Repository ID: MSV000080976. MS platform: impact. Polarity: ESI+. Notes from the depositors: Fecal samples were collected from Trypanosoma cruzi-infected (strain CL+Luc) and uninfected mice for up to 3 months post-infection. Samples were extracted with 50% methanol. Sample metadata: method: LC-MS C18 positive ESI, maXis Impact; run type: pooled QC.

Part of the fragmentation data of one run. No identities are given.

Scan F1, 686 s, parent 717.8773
117.0966 [100.00]
438.2914 [83.84]
467.3105 [80.91]
460.3030 [76.86]
447.2966 [76.51]
489.3256 [72.31]
505.3368 [65.19]
409.2700 [64.65]
175.1374 [64.11]
402.2634 [62.70]
621.4199 [62.26]
433.2801 [61.67]
679.4631 [60.60]
389.2543 [59.18]
549.3657 [59.18]
563.3776 [58.64]
491.3216 [58.01]
518.3479 [56.20]
373.2415 [56.10]
431.2853 [55.91]
665.4471 [55.62]
607.4044 [50.93]
375.2378 [50.20]
380.2509 [48.41]
547.3649 [47.14]
157.1280 [44.51]
525.3573 [44.41]
99.0858 [43.92]

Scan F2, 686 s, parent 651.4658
648.4368 [100.00]
424.2775 [96.78]
117.0969 [84.90]
496.3359 [80.04]
504.3316 [79.07]
519.3417 [74.92]
460.3046 [73.64]
649.4422 [72.98]
468.3073 [69.45]
421.2446 [68.78]
446.2910 [68.17]
533.3541 [66.53]
475.3124 [66.22]
99.0867 [62.38]
489.3224 [61.11]
133.0906 [60.44]
447.2929 [59.16]
467.3062 [59.16]
548.3538 [59.16]
505.3325 [58.19]
175.1351 [57.57]
438.2905 [57.57]
556.3533 [56.91]
541.8544 [55.63]
577.3762 [55.32]
89.0657 [54.96]
525.3512 [54.66]
405.2510 [54.35]

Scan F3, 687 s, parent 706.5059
409.2702 [100.00]
467.3122 [90.41]
447.2967 [82.32]
438.2914 [81.07]
679.4612 [80.20]
621.4196 [76.90]
505.3375 [74.35]
563.3768 [73.91]
496.3317 [70.24]
389.2545 [66.50]
525.3550 [62.11]
380.2498 [61.30]
117.0960 [54.98]
175.1381 [48.44]
467.8117 [42.96]
496.8327 [40.47]
409.7715 [40.19]
438.7936 [38.57]
525.8577 [38.54]
554.3726 [37.05]
186.1289 [35.09]
313.2020 [35.02]
680.4675 [34.12]
351.2274 [32.47]
371.2432 [32.10]
622.4225 [30.28]
157.1266 [27.63]
583.3959 [26.31]

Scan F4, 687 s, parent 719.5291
117.0961 [100.00]
431.2830 [70.95]
389.2547 [66.16]
447.2946 [65.48]
505.3383 [63.96]
489.3225 [62.01]
467.3132 [60.50]
433.2821 [60.25]
438.2905 [60.25]
460.3047 [58.50]
402.2621 [56.79]
563.3794 [55.57]
409.2693 [53.96]
679.4623 [52.83]
549.3649 [51.03]
491.3228 [50.63]
665.4465 [49.93]
496.3333 [48.51]
621.4178 [48.14]
175.1391 [46.56]
431.7848 [46.48]
375.2385 [46.07]
373.2400 [46.02]
518.3465 [42.85]
233.1786 [41.72]
380.2478 [40.62]
460.8061 [39.33]
607.4036 [38.18]

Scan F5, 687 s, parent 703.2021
438.2926 [100.00]
467.3133 [98.00]
447.2943 [96.29]
679.4621 [94.63]
505.3359 [84.52]
621.4196 [82.18]
496.3335 [80.32]
389.2538 [73.14]
409.2715 [71.00]
563.3787 [67.53]
117.0959 [65.23]
380.2505 [58.40]
525.3545 [57.67]
175.1375 [44.31]
467.8132 [44.17]
496.8328 [40.21]
554.3765 [39.36]
700.2239 [38.04]
438.7935 [36.91]
186.1299 [34.50]
313.2011 [33.06]
409.7716 [31.64]
351.2300 [31.23]
157.1269 [29.83]
233.1790 [29.10]
525.8552 [28.08]
699.9735 [27.76]
371.2450 [27.10]

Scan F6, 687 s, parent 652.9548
651.4455 [100.00]
504.3301 [41.62]
548.3546 [40.02]
117.0978 [38.31]
496.3376 [34.62]
438.2950 [32.88]
482.3181 [32.39]
467.3090 [30.18]
505.3363 [29.80]
467.8121 [29.68]
569.3840 [29.30]
621.4172 [28.20]
497.3248 [27.59]
533.8542 [26.98]
649.4298 [26.98]
512.3301 [25.25]
431.2791 [24.89]
525.8613 [24.64]
525.3618 [24.14]
518.3470 [24.01]
519.3378 [24.01]
554.8763 [23.76]
563.3668 [23.51]
447.2949 [23.27]
526.3314 [23.15]
454.2941 [22.66]
483.3080 [22.16]
425.2789 [21.92]

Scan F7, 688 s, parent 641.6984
511.3412 [100.00]
424.2761 [88.77]
569.3803 [83.54]
482.3142 [79.23]
117.0950 [77.50]
453.2961 [68.81]
533.8529 [64.77]
402.2664 [63.88]
475.3076 [61.58]
175.1378 [59.58]
395.2523 [56.38]
562.3793 [54.92]
584.3911 [54.92]
525.3605 [53.77]
540.3586 [53.77]
497.3327 [52.92]
409.2736 [52.04]
540.8647 [52.04]
453.7987 [51.46]
505.3362 [50.31]
446.2845 [49.42]
639.4171 [48.27]
197.1190 [47.12]
563.3821 [46.85]
533.3520 [46.54]
151.0893 [45.69]
548.3546 [45.12]
468.2980 [43.96]

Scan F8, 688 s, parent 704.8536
447.2958 [100.00]
505.3361 [82.71]
679.4630 [82.62]
438.2905 [81.84]
467.3109 [78.32]
496.3330 [75.68]
409.2703 [74.61]
563.3780 [72.90]
621.4207 [70.02]
389.2551 [69.78]
117.0964 [63.43]
175.1374 [55.81]
525.3544 [55.18]
554.3746 [43.21]
467.8147 [39.87]
496.8349 [39.84]
409.7726 [38.53]
438.7932 [36.11]
380.2496 [35.57]
371.2438 [34.16]
186.1293 [33.57]
157.1254 [30.88]
680.4633 [30.59]
525.8546 [29.76]
233.1786 [29.71]
703.2303 [28.08]
380.7531 [26.98]
99.0860 [26.56]

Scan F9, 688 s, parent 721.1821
447.2956 [100.00]
431.2859 [89.01]
460.3034 [85.52]
438.2912 [83.74]
518.3470 [81.24]
563.3789 [76.42]
496.3336 [74.75]
409.2706 [74.69]
505.3344 [73.97]
117.0961 [73.20]
467.3125 [72.25]
389.2553 [70.70]
402.2621 [69.98]
621.4199 [64.37]
433.2786 [63.15]
491.3227 [63.15]
489.3216 [61.43]
679.4661 [60.93]
373.2392 [58.71]
665.4484 [58.55]
549.3630 [58.38]
525.3533 [58.32]
380.2497 [52.61]
547.3651 [51.50]
607.4061 [49.86]
489.8265 [45.23]
186.1302 [44.17]
438.7941 [42.34]

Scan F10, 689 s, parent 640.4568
395.2559 [100.00]
117.0962 [99.36]
460.3052 [98.07]
511.3428 [93.82]
453.2968 [81.22]
424.2720 [78.93]
482.3214 [78.29]
409.2675 [66.97]
438.2967 [66.97]
439.2809 [64.41]
569.3837 [60.83]
361.2235 [60.19]
417.2701 [59.87]
637.4257 [58.87]
388.2450 [57.58]
432.2727 [57.58]
157.1283 [56.94]
475.3053 [56.30]
475.8124 [53.69]
453.7982 [52.09]
395.7589 [51.12]
518.3497 [50.80]
477.3038 [50.48]
519.3360 [50.48]
87.0497 [50.16]
526.8447 [49.52]
540.3617 [48.88]
175.1403 [48.52]

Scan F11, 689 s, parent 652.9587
651.4449 [100.00]
447.2913 [59.61]
380.2538 [58.27]
431.2773 [50.79]
649.4269 [50.39]
554.3779 [49.24]
467.3011 [46.73]
467.8124 [46.55]
505.3288 [46.36]
591.3862 [43.09]
496.3312 [41.73]
438.2909 [40.58]
519.3329 [40.39]
115.0808 [38.45]
461.2924 [38.09]
625.3836 [37.70]
133.0903 [37.12]
409.2701 [37.12]
547.3617 [36.55]
469.8024 [35.76]
351.2272 [35.58]
489.8154 [34.42]
621.4177 [34.42]
541.3538 [33.67]
554.8762 [33.67]
489.3239 [30.97]
525.3597 [30.77]
577.3831 [30.77]

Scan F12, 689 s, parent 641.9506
640.4191 [100.00]
133.0915 [47.00]
453.3003 [45.39]
438.2879 [45.19]
410.2632 [44.32]
540.3589 [43.58]
381.2411 [43.25]
482.3168 [43.05]
533.3434 [42.88]
117.0966 [42.51]
467.3120 [41.11]
511.3442 [39.86]
447.2835 [37.55]
554.3699 [36.67]
424.2803 [36.13]
460.3108 [34.88]
489.3239 [31.67]
593.3901 [31.50]
547.3636 [31.13]
99.0844 [30.78]
439.2872 [30.60]
569.3821 [28.48]
584.3798 [28.11]
373.2402 [27.94]
417.2675 [27.76]
637.4207 [27.41]

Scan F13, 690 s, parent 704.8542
447.2953 [100.00]
679.4620 [93.41]
467.3111 [91.41]
438.2916 [84.42]
409.2711 [82.62]
621.4201 [80.32]
505.3366 [80.27]
563.3782 [76.56]
389.2537 [73.24]
496.3335 [62.65]
117.0964 [62.35]
380.2501 [53.37]
175.1379 [49.07]
525.3541 [48.90]
438.7928 [42.82]
467.8139 [42.68]
554.3744 [37.60]
496.8339 [36.82]
186.1288 [35.86]
409.7723 [34.77]
680.4655 [32.89]
525.8548 [32.13]
157.1088 [28.88]
371.2444 [28.39]
351.2287 [28.12]
622.4231 [27.78]
233.1797 [27.61]
99.0857 [27.42]

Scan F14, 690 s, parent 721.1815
409.2691 [100.00]
438.2908 [96.66]
117.0957 [90.27]
460.3058 [83.46]
431.2830 [82.69]
467.3116 [82.57]
505.3375 [80.18]
518.3455 [80.00]
489.3264 [79.40]
679.4624 [76.36]
447.2928 [74.99]
496.3317 [73.85]
491.3204 [69.43]
665.4475 [69.43]
402.2622 [68.24]
99.0857 [65.43]
621.4204 [63.16]
157.1264 [62.15]
563.3793 [61.67]
433.2779 [59.64]
607.4084 [55.82]
389.2563 [55.28]
438.7935 [54.81]
525.3551 [54.48]
380.2494 [53.07]
175.1376 [52.60]
460.8072 [51.34]
179.1205 [50.33]

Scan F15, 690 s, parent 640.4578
424.2748 [100.00]
637.4217 [76.59]
117.0957 [71.14]
482.3127 [63.95]
133.0894 [62.76]
175.1376 [60.96]
548.3555 [59.46]
467.3074 [57.96]
518.8473 [57.96]
533.3501 [57.96]
621.4142 [56.76]
519.3405 [54.37]
563.3768 [54.37]
460.2976 [54.07]
638.4309 [52.87]
438.2931 [51.97]
402.2690 [51.05]
496.8321 [48.05]
569.3787 [46.85]
447.2892 [45.93]
549.3674 [45.03]
424.7729 [44.43]
511.3378 [43.83]
409.2695 [43.53]
540.3531 [42.64]
87.0482 [41.74]
547.8636 [40.84]
634.4215 [40.84]

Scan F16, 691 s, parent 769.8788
117.0962 [100.00]
438.2922 [85.36]
475.3113 [79.51]
720.8326 [62.81]
753.5023 [62.01]
563.3788 [61.89]
409.2682 [61.61]
467.3149 [61.10]
417.2667 [59.79]
562.3710 [56.64]
737.5040 [54.69]
621.4207 [54.18]
504.3297 [53.38]
388.2487 [51.71]
533.8531 [50.80]
409.7729 [50.52]
447.2935 [49.60]
505.3323 [47.65]
679.4586 [47.53]
175.1384 [46.74]
706.4911 [45.54]
446.2891 [45.15]
186.1281 [42.16]
157.1092 [41.89]
99.0853 [40.73]
721.1609 [38.90]
637.4177 [37.59]
533.3553 [36.81]

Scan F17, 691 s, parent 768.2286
117.0970 [100.00]
175.1378 [92.38]
157.1261 [76.81]
475.3083 [75.10]
417.2677 [73.14]
447.2963 [62.50]
562.3690 [56.98]
409.2675 [50.34]
679.4622 [49.37]
737.5082 [44.97]
99.0876 [44.56]
233.1773 [44.41]
433.2782 [44.14]
405.2511 [43.55]
438.2907 [43.29]
389.2519 [42.43]
680.4692 [42.43]
721.1594 [41.02]
133.0923 [39.04]
563.3723 [36.91]
467.3086 [35.94]
505.3334 [35.08]
525.3521 [34.38]
621.4205 [34.23]
695.4623 [33.81]
496.3307 [32.54]
533.3511 [32.40]
504.3302 [31.96]

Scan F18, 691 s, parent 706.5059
447.2944 [100.00]
438.2900 [96.43]
467.3103 [94.99]
679.4600 [92.94]
389.2534 [83.92]
409.2695 [82.85]
496.3324 [82.85]
505.3360 [81.71]
621.4188 [72.00]
563.3773 [70.26]
380.2489 [65.10]
525.3519 [56.60]
467.8143 [56.45]
117.0959 [51.67]
554.3740 [50.72]
496.8337 [43.25]
175.1366 [41.35]
438.7935 [40.78]
186.1281 [39.80]
525.8550 [37.46]
680.4617 [36.59]
409.7705 [34.60]
351.2282 [33.04]
313.2003 [30.42]
554.8748 [29.70]
371.2422 [29.08]
233.1794 [27.43]
331.2128 [27.07]

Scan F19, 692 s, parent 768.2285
175.1376 [100.00]
157.1262 [80.37]
117.0970 [76.76]
563.3782 [61.77]
447.2944 [58.98]
504.3351 [54.54]
695.4540 [52.83]
389.2520 [51.86]
388.2435 [50.93]
505.3314 [50.63]
621.4194 [50.34]
233.1801 [47.97]
99.0849 [44.78]
721.1614 [44.24]
186.1297 [44.09]
753.4969 [42.97]
417.2656 [42.85]
226.9554 [41.99]
475.3087 [41.46]
446.2895 [39.92]
463.2900 [39.09]
720.8272 [38.94]
405.2507 [38.26]
496.3317 [38.11]
737.4935 [38.11]
679.4637 [35.89]
438.2951 [34.35]
620.4139 [31.01]

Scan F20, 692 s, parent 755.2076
706.4877 [100.00]
706.1534 [96.25]
424.2759 [66.56]
706.8164 [62.47]
117.0956 [55.31]
511.3415 [54.91]
593.3901 [49.56]
175.1378 [47.09]
505.3319 [45.94]
438.2868 [45.75]
621.4191 [45.75]
467.3105 [44.91]
453.2935 [44.12]
709.4716 [42.50]
447.2957 [40.50]
540.3640 [38.00]
525.3524 [37.34]
380.2495 [36.97]
598.4005 [36.78]
707.1525 [36.50]
233.1772 [36.19]
395.2503 [35.72]
409.2721 [35.53]
157.1265 [34.56]
563.3794 [34.47]
361.2214 [34.00]
511.8386 [33.72]
679.4543 [32.66]

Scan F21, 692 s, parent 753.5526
706.1547 [100.00]
706.8200 [78.61]
706.4874 [73.54]
117.0968 [68.65]
621.4217 [52.73]
467.3140 [49.24]
395.2563 [47.29]
511.3394 [47.17]
175.1381 [46.95]
563.3788 [46.70]
750.5092 [45.78]
389.2553 [44.29]
679.4659 [41.50]
438.2899 [40.45]
447.2921 [39.09]
737.5053 [38.50]
409.2682 [38.04]
569.3760 [38.04]
477.3065 [37.23]
482.3145 [36.65]
709.4772 [34.79]
651.4298 [34.33]
419.2638 [33.76]
496.3305 [33.76]
361.2248 [33.06]
707.1603 [32.50]
453.2951 [32.13]
157.1234 [31.67]

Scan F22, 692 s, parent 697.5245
117.0968 [100.00]
447.2962 [91.89]
438.2905 [83.45]
467.3095 [82.76]
409.2679 [70.17]
389.2535 [66.75]
505.3324 [66.70]
233.1799 [62.60]
380.2474 [59.18]
496.3326 [54.64]
563.3780 [54.35]
175.1382 [54.25]
525.3529 [48.39]
679.4626 [45.68]
621.4188 [44.97]
695.2286 [40.58]
108.0911 [39.72]
467.8143 [38.65]
554.3776 [38.01]
157.1260 [36.47]
99.0855 [35.94]
313.2014 [35.55]
525.8539 [34.40]
331.2169 [32.23]
438.7904 [31.69]
496.8343 [31.69]
186.1291 [29.69]
87.0498 [29.13]

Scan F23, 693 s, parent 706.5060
447.2961 [100.00]
467.3123 [96.11]
679.4627 [83.37]
409.2708 [83.15]
438.2914 [81.93]
621.4203 [76.46]
505.3376 [75.38]
496.3337 [74.44]
389.2540 [71.20]
563.3797 [66.88]
525.3531 [60.04]
117.0966 [58.86]
380.2502 [58.46]
438.7938 [48.70]
467.8135 [47.16]
554.3768 [44.35]
496.8349 [43.02]
409.7719 [38.34]
186.1293 [37.11]
175.1377 [36.86]
313.2035 [32.69]
525.8550 [32.43]
680.4642 [31.37]
351.2288 [29.28]
622.4233 [28.08]
583.3958 [27.57]
157.1261 [24.91]
157.1091 [24.28]

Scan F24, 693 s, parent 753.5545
706.4914 [100.00]
117.0969 [94.19]
453.2999 [91.94]
706.1512 [86.62]
511.3423 [77.93]
409.2725 [74.22]
175.1373 [70.36]
706.8270 [69.34]
482.3190 [62.55]
750.5101 [60.60]
186.1304 [60.06]
366.2316 [58.35]
737.5023 [56.74]
419.2650 [56.49]
389.2573 [56.20]
593.3906 [55.81]
679.4614 [55.18]
505.3390 [54.64]
651.4260 [54.35]
467.3106 [49.34]
496.3334 [49.34]
569.3774 [49.19]
395.2561 [48.02]
157.1280 [47.22]
447.2980 [46.95]
540.3620 [46.70]
563.3807 [44.19]
438.2899 [44.04]

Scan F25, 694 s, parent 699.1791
447.2951 [100.00]
563.3802 [92.19]
117.0969 [85.30]
505.3389 [75.63]
679.4612 [71.63]
621.4202 [70.51]
467.3130 [68.95]
409.2701 [66.89]
438.2907 [66.26]
389.2537 [62.50]
175.1380 [61.96]
496.3338 [55.37]
380.2500 [38.96]
233.1783 [37.35]
525.3560 [35.89]
554.3761 [35.23]
186.1286 [31.91]
157.1267 [30.93]
351.2283 [28.52]
448.3019 [26.59]
313.2010 [26.22]
157.1106 [25.34]
99.0862 [23.99]
137.1128 [23.11]
371.2430 [22.58]
622.4254 [22.58]
496.8354 [22.45]
331.2125 [22.31]

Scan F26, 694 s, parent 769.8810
117.0968 [100.00]
475.3072 [92.83]
446.2883 [87.43]
438.2934 [84.45]
737.4986 [80.03]
157.1266 [79.33]
447.2972 [75.65]
504.3302 [74.81]
417.2674 [72.67]
389.2502 [69.18]
388.2491 [63.08]
226.9548 [59.40]
409.2683 [59.40]
753.5094 [58.85]
679.4567 [58.66]
505.3342 [58.33]
563.3770 [57.82]
706.4879 [56.94]
562.3665 [51.68]
562.8772 [51.16]
453.2967 [50.61]
533.3584 [48.70]
533.8519 [48.32]
438.7934 [48.18]
467.8120 [47.30]
525.8661 [47.11]
388.7483 [46.76]
621.4213 [46.76]

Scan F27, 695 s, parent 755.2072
482.3191 [100.00]
453.2993 [96.86]
706.1518 [82.56]
706.4840 [81.91]
117.0961 [80.25]
395.2563 [72.01]
438.2971 [68.00]
447.2990 [65.52]
467.3140 [61.94]
424.2754 [61.42]
569.3818 [59.55]
621.4225 [58.85]
737.5063 [57.59]
511.3396 [56.76]
389.2549 [54.66]
679.4595 [54.14]
419.2660 [53.79]
505.3327 [52.44]
525.3552 [50.87]
540.3595 [49.52]
709.4729 [49.52]
496.3343 [49.43]
99.0866 [47.65]
482.8203 [47.43]
175.1384 [45.47]
233.1815 [45.34]
380.2512 [44.51]
157.1283 [44.31]

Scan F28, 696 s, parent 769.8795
409.2723 [100.00]
117.0978 [87.96]
475.3100 [83.30]
175.1370 [76.36]
737.5010 [75.09]
679.4615 [74.87]
186.1283 [74.65]
446.2908 [70.83]
447.2979 [69.38]
563.3871 [65.99]
504.3295 [64.94]
533.3549 [62.83]
505.3359 [62.61]
359.2250 [61.12]
417.2755 [60.68]
405.2477 [59.23]
438.2973 [56.90]
389.2563 [54.96]
621.4246 [54.57]
226.9556 [54.13]
637.4192 [53.08]
496.3359 [52.86]
463.2875 [49.47]
467.3110 [47.36]
475.8127 [46.31]
99.0874 [45.69]
753.4974 [45.25]
591.3968 [44.20]

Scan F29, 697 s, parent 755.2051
117.0966 [100.00]
424.2735 [86.11]
453.2981 [83.94]
467.3137 [83.56]
482.3181 [78.89]
438.2897 [72.50]
409.2708 [66.78]
706.1503 [59.66]
525.3543 [57.88]
496.3321 [57.79]
737.5040 [56.01]
706.4908 [54.33]
511.3339 [54.23]
447.2960 [51.63]
99.0860 [50.77]
389.2531 [50.67]
679.4653 [50.38]
186.1284 [48.68]
709.4748 [47.69]
366.2346 [47.40]
505.3394 [46.23]
563.3762 [45.02]
380.2474 [44.04]
621.4200 [43.85]
593.3886 [43.56]
651.4303 [43.46]
477.3069 [42.07]
706.8198 [41.78]

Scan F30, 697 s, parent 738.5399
117.0961 [100.00]
409.2715 [90.53]
736.4960 [90.53]
447.2936 [82.54]
175.1365 [81.73]
491.3239 [79.25]
373.2424 [78.44]
389.2507 [75.76]
431.2843 [73.07]
723.4832 [73.07]
518.3448 [72.67]
380.2453 [71.66]
665.4466 [71.66]
735.5035 [71.46]
489.3221 [67.13]
438.2883 [66.52]
157.1280 [66.12]
433.2787 [66.12]
563.3817 [64.04]
460.3069 [60.98]
525.3512 [60.34]
402.2649 [57.89]
607.4025 [56.65]
736.7446 [56.25]
505.3403 [55.84]
706.4770 [55.84]
496.3343 [51.51]
679.4600 [49.90]

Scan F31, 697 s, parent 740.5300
460.3048 [100.00]
409.2688 [90.56]
402.2612 [85.70]
496.3317 [79.65]
447.2941 [72.61]
467.3132 [72.61]
175.1377 [71.30]
433.2814 [70.14]
489.3223 [69.23]
679.4587 [66.51]
117.0976 [63.38]
431.2831 [60.14]
737.4984 [55.85]
518.3474 [54.44]
576.3934 [52.08]
489.8254 [48.20]
563.3838 [47.78]
438.2867 [47.68]
380.2516 [41.94]
720.8246 [40.28]
607.4001 [40.14]
431.7813 [39.37]
621.4216 [38.84]
409.7721 [38.70]
721.1639 [38.45]
373.2420 [38.20]
554.3747 [37.68]
313.2033 [37.39]

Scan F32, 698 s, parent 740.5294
438.2929 [100.00]
737.5078 [84.59]
409.2682 [83.10]
431.2814 [82.35]
460.3028 [80.61]
447.2932 [79.49]
402.2614 [74.81]
117.0966 [70.09]
505.3397 [68.64]
467.3099 [68.02]
175.1371 [66.28]
665.4443 [65.41]
496.8316 [64.17]
496.3335 [61.81]
389.2539 [59.36]
489.3241 [59.11]
723.4904 [55.01]
433.2802 [54.02]
547.3710 [53.07]
431.7852 [52.94]
621.4165 [48.84]
491.3213 [47.10]
489.8241 [46.48]
525.3495 [45.48]
679.4628 [45.24]
518.3406 [42.92]
380.2512 [42.05]
525.8514 [41.92]

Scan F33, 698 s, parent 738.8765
175.1372 [100.00]
117.0955 [96.53]
409.2701 [83.64]
431.2809 [83.45]
447.2931 [81.10]
665.4474 [79.54]
467.3100 [78.12]
438.2910 [77.93]
505.3376 [73.54]
679.4559 [73.05]
402.2613 [67.38]
621.4175 [67.38]
433.2823 [66.75]
460.3040 [62.70]
723.4833 [62.50]
547.3643 [62.06]
115.0793 [59.52]
736.4769 [59.52]
496.3332 [59.03]
489.8203 [54.98]
736.7443 [54.79]
735.5000 [53.71]
496.8292 [53.56]
380.2503 [52.59]
489.3220 [51.17]
563.3809 [49.61]
157.1254 [47.71]
99.0856 [47.56]

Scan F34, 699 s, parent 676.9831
117.0971 [100.00]
175.1375 [85.33]
554.3740 [73.00]
99.0863 [71.70]
133.0909 [70.45]
583.3953 [69.93]
613.4070 [67.17]
409.2737 [66.18]
468.8043 [59.11]
475.3035 [59.11]
504.3287 [58.58]
438.2904 [57.80]
87.0509 [52.78]
497.3210 [52.26]
675.4549 [52.00]
526.3455 [51.25]
439.2853 [50.49]
540.3629 [50.00]
674.4514 [48.49]
533.3452 [47.71]
233.1796 [46.72]
467.3067 [46.46]
410.2608 [45.97]
496.8333 [45.71]
519.3358 [45.45]
565.3572 [45.45]
313.1975 [44.95]
389.2538 [44.95]

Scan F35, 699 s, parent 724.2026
721.1589 [100.00]
721.4952 [73.29]
720.8256 [68.02]
706.1535 [57.08]
706.4852 [47.68]
467.3105 [35.25]
438.2919 [33.23]
721.8306 [32.40]
117.0966 [30.86]
496.3286 [27.95]
621.4164 [27.49]
447.2960 [27.44]
175.1371 [25.95]
679.4557 [23.93]
505.3333 [22.69]
563.3776 [21.47]
233.1776 [20.50]
389.2551 [19.93]
706.8212 [19.49]
186.1284 [17.52]
525.3514 [17.11]
722.2254 [16.15]
409.2707 [16.03]
554.3727 [15.59]
525.8593 [15.32]
115.0807 [15.27]
467.8075 [15.27]
87.0499 [15.05]

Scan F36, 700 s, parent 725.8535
706.4867 [100.00]
706.1526 [73.77]
467.3123 [59.69]
496.3322 [56.13]
447.2985 [54.31]
679.4612 [52.07]
409.2728 [47.93]
505.3364 [47.93]
389.2545 [46.45]
706.8240 [46.45]
438.2923 [46.02]
621.4191 [43.19]
380.2506 [42.64]
525.3559 [41.69]
175.1378 [35.11]
117.0962 [33.08]
563.3761 [32.76]
409.7740 [31.54]
438.7940 [29.82]
467.8148 [27.62]
525.8537 [27.09]
496.8348 [26.88]
87.0506 [26.78]
554.3761 [25.70]
157.1079 [25.17]
583.3964 [24.96]
313.2018 [24.43]
448.3004 [23.73]

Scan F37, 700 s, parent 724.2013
721.1643 [100.00]
679.4632 [82.13]
720.8296 [74.76]
409.2733 [74.27]
117.0960 [71.83]
438.2927 [68.26]
505.3380 [65.58]
389.2531 [64.84]
467.3105 [63.38]
525.3549 [63.23]
447.2978 [62.50]
721.4994 [62.16]
706.1552 [61.62]
380.2502 [53.61]
233.1802 [52.15]
186.1299 [51.71]
706.4871 [49.98]
621.4138 [48.66]
496.3333 [47.78]
563.3744 [43.92]
175.1387 [42.46]
467.8115 [40.19]
496.8370 [35.52]
313.2036 [31.67]
438.7978 [30.64]
622.4253 [29.32]
409.7726 [27.56]
99.0862 [27.42]

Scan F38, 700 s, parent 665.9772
226.9546 [100.00]
117.0959 [89.76]
467.3167 [75.47]
497.3289 [72.74]
663.4486 [68.87]
87.0501 [66.84]
447.2901 [63.87]
475.3119 [63.63]
663.9532 [61.37]
446.2866 [61.13]
175.1381 [59.34]
533.3534 [59.10]
533.8522 [58.87]
621.4144 [58.40]
664.4432 [56.84]
504.3252 [55.71]
663.6954 [52.26]
475.8077 [51.37]
526.3450 [46.82]
554.3757 [46.60]
569.3835 [44.79]
642.4362 [44.79]
389.2481 [42.97]
233.1779 [40.92]
612.4154 [40.92]
410.2606 [40.47]
446.7940 [40.47]
555.3747 [40.00]

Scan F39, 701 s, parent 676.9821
467.3146 [100.00]
525.3521 [98.99]
175.1378 [96.69]
410.2589 [95.03]
117.0965 [93.73]
380.2527 [85.15]
431.2809 [83.20]
460.3044 [82.90]
157.1080 [81.24]
621.4150 [76.63]
186.1275 [72.37]
526.3462 [69.41]
525.8646 [66.75]
409.2695 [65.09]
675.4495 [63.49]
584.3879 [60.83]
371.2448 [60.50]
115.0821 [59.53]
674.4534 [58.55]
489.3203 [58.20]
576.3879 [56.89]
504.3350 [56.24]
447.2948 [55.92]
439.2802 [55.56]
403.2508 [55.24]
99.0858 [54.59]

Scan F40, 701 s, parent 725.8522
467.3106 [100.00]
409.2706 [94.51]
438.2927 [82.00]
621.4225 [73.49]
447.2958 [66.00]
380.2508 [61.92]
679.4642 [61.92]
706.4873 [61.81]
117.0965 [61.16]
706.1523 [60.74]
563.3759 [60.45]
389.2566 [58.62]
505.3364 [53.04]
496.3338 [52.36]
525.3533 [49.47]
525.8575 [48.20]
409.7721 [45.81]
438.7927 [45.43]
351.2284 [43.03]
554.3762 [42.15]
706.8224 [39.05]
175.1389 [37.13]
186.1288 [34.27]
496.8339 [33.88]
380.7509 [29.10]
583.3956 [28.88]
87.0515 [28.57]
313.2043 [27.94]

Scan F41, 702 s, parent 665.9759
175.1359 [100.00]
438.2923 [96.79]
525.3553 [92.71]
226.9561 [89.50]
87.0500 [81.27]
475.3083 [80.69]
117.0966 [80.39]
446.2890 [79.52]
468.3031 [79.52]
99.0869 [79.23]
157.1282 [78.64]
663.2018 [76.90]
591.3945 [76.60]
663.4417 [76.02]
389.2567 [71.65]
374.2317 [70.77]
388.2463 [70.77]
475.8085 [67.24]
115.0806 [64.91]
409.2805 [62.57]
439.2829 [61.70]
554.3793 [58.20]
467.3137 [57.91]
563.3851 [57.62]
504.3331 [56.74]
518.3457 [56.45]
583.3917 [56.16]
496.3372 [55.25]

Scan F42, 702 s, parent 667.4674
665.9569 [100.00]
226.9554 [36.95]
583.3918 [36.36]
380.2506 [33.91]
467.3132 [32.31]
175.1382 [30.56]
525.3550 [29.96]
446.2854 [28.28]
554.3738 [28.09]
438.2923 [27.20]
504.3293 [27.10]
475.3150 [26.61]
117.0949 [26.21]
409.2699 [25.62]
89.0666 [24.93]
417.2689 [24.44]
554.8823 [24.04]
490.3138 [23.74]
533.3487 [21.98]
620.4150 [21.78]
526.3441 [21.58]
482.3122 [21.39]
519.3339 [21.39]
177.1176 [20.89]
620.9222 [20.89]
403.2536 [20.80]
468.3016 [20.80]
637.4122 [20.59]

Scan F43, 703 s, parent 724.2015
409.2683 [100.00]
438.2884 [90.77]
505.3355 [88.33]
447.2925 [86.23]
679.4584 [84.38]
117.0954 [81.01]
496.3298 [80.81]
467.3097 [77.05]
621.4147 [69.24]
389.2529 [66.80]
525.3556 [62.99]
563.3752 [53.86]
380.2480 [53.47]
175.1372 [46.53]
438.7916 [45.68]
313.2017 [43.48]
467.8109 [42.77]
554.3723 [41.11]
409.7705 [37.72]
496.8329 [36.67]
186.1283 [36.28]
583.3927 [34.47]
351.2285 [34.06]
157.1270 [33.57]
380.7506 [32.96]
371.2437 [32.37]
233.1774 [31.76]
99.0852 [30.27]

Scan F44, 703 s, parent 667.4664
665.9545 [100.00]
226.9563 [43.31]
467.3058 [38.32]
438.2870 [35.05]
525.3494 [34.01]
99.0850 [33.40]
117.0947 [30.74]
621.4149 [30.45]
497.3239 [29.63]
496.3337 [28.70]
157.1269 [28.30]
409.2676 [27.48]
468.3023 [26.45]
388.2444 [25.54]
562.3701 [25.34]
533.3492 [24.82]
584.3863 [24.53]
554.3663 [24.22]
409.7670 [22.88]
628.4103 [22.58]
186.1297 [22.47]
446.2843 [22.47]
555.3737 [21.77]
583.3954 [21.56]
504.8332 [21.46]
525.8552 [21.34]

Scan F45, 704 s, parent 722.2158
409.2691 [100.00]
447.2928 [98.10]
438.2888 [83.11]
467.3104 [83.01]
563.3751 [82.67]
679.4597 [74.56]
389.2521 [73.44]
621.4188 [71.97]
505.3347 [71.83]
496.3292 [64.75]
380.2487 [63.57]
525.3517 [57.81]
467.8124 [52.10]
117.0960 [50.73]
175.1364 [50.10]
554.3713 [46.61]
313.1986 [43.07]
438.7906 [42.43]
496.8305 [40.48]
525.8541 [38.26]
233.1788 [37.72]
351.2282 [35.86]
186.1282 [35.13]
622.4199 [34.25]
583.3945 [33.42]
157.1260 [33.33]
380.7490 [31.49]
371.2438 [31.10]

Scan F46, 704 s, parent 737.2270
431.2827 [100.00]
117.0963 [87.06]
438.2917 [86.47]
518.3433 [84.47]
467.3127 [82.71]
489.3213 [77.05]
409.2683 [76.66]
447.2932 [74.46]
460.3019 [73.49]
402.2625 [73.00]
525.3533 [66.26]
505.3344 [64.16]
621.4141 [62.50]
433.2791 [60.16]
723.4871 [55.47]
389.2524 [53.76]
563.3745 [53.37]
373.2394 [52.69]
175.1381 [52.49]
607.4016 [52.39]
491.3195 [50.83]
665.4423 [49.17]
679.4532 [48.10]
496.8328 [45.87]
99.0849 [45.39]
186.1286 [44.80]
547.8658 [44.80]
496.3298 [44.60]

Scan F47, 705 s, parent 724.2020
447.2933 [100.00]
438.2915 [99.61]
409.2701 [86.08]
621.4197 [76.95]
117.0962 [76.61]
496.3308 [73.73]
467.3087 [71.58]
679.4619 [69.14]
505.3359 [66.55]
380.2481 [63.38]
389.2523 [62.60]
563.3769 [62.21]
525.3515 [58.45]
467.8117 [46.36]
175.1377 [45.07]
233.1788 [39.79]
438.7931 [38.23]
554.3732 [36.43]
409.7722 [35.30]
622.4199 [35.30]
186.1284 [34.72]
525.8546 [34.28]
157.1266 [31.57]
554.8743 [30.81]
496.8295 [30.37]
680.4641 [29.35]
351.2289 [26.44]
583.3953 [25.85]

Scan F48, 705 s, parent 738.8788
117.0960 [100.00]
431.2830 [91.68]
175.1371 [80.50]
447.2960 [78.97]
723.4869 [77.49]
460.3016 [75.52]
496.3322 [73.82]
489.3253 [73.27]
679.4552 [71.69]
438.2890 [69.99]
467.3116 [68.18]
389.2524 [67.63]
505.3351 [67.03]
373.2454 [65.94]
433.2803 [65.22]
525.3530 [63.36]
665.4451 [62.98]
621.4203 [62.65]
491.3182 [61.56]
402.2592 [58.82]
186.1283 [57.23]
547.3619 [56.85]
736.9914 [52.77]
460.8082 [52.35]
607.4030 [51.67]
233.1779 [49.59]
409.2690 [48.90]
736.4882 [48.71]

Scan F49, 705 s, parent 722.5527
438.2906 [100.00]
409.2683 [93.41]
467.3091 [84.77]
447.2941 [80.71]
380.2493 [79.30]
496.3315 [73.44]
679.4606 [68.75]
505.3343 [66.85]
563.3786 [59.81]
117.0957 [56.98]
621.4186 [56.74]
525.3525 [53.47]
389.2532 [51.66]
467.8107 [46.88]
438.7943 [42.36]
186.1270 [40.33]
554.3716 [39.99]
175.1375 [34.06]
496.8340 [33.94]
409.7696 [32.10]
351.2258 [30.66]
157.1270 [28.76]
313.2027 [28.64]
525.8547 [27.00]
331.2124 [26.68]
99.0856 [26.66]
233.1770 [25.46]
680.4634 [25.46]

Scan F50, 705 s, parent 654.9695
540.3603 [100.00]
410.2621 [75.68]
621.4220 [74.12]
651.4401 [74.12]
468.2965 [72.51]
504.3292 [70.90]
496.3338 [70.51]
409.7744 [70.12]
409.2751 [68.95]
438.2901 [68.51]
447.2839 [68.51]
652.6871 [68.12]
117.0950 [67.33]
361.2219 [65.72]
366.2368 [64.16]
449.2745 [61.77]
133.0942 [60.55]
424.2799 [60.16]
381.2379 [59.38]
468.7999 [58.15]
512.3402 [57.76]
475.8066 [57.37]
175.1367 [56.98]
226.9528 [56.15]
344.2253 [55.76]
511.8338 [54.59]
613.4207 [53.81]
431.2846 [53.37]

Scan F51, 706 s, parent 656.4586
117.0968 [100.00]
439.2836 [73.49]
133.0901 [72.61]
446.2837 [68.51]
490.3159 [63.82]
388.2461 [62.93]
446.7872 [61.73]
489.3192 [60.28]
525.3501 [59.96]
175.1375 [58.80]
482.3140 [57.91]
496.3299 [57.63]
555.3658 [57.03]
526.3394 [55.26]
216.9258 [54.10]
447.2870 [54.10]
598.3971 [54.10]
651.4258 [54.10]
511.3372 [53.82]
497.3215 [53.21]
453.2912 [51.73]
621.4136 [50.88]
613.4070 [49.68]
366.2309 [49.40]
607.3934 [49.12]
396.2542 [47.35]
540.3595 [45.58]
548.3426 [45.26]
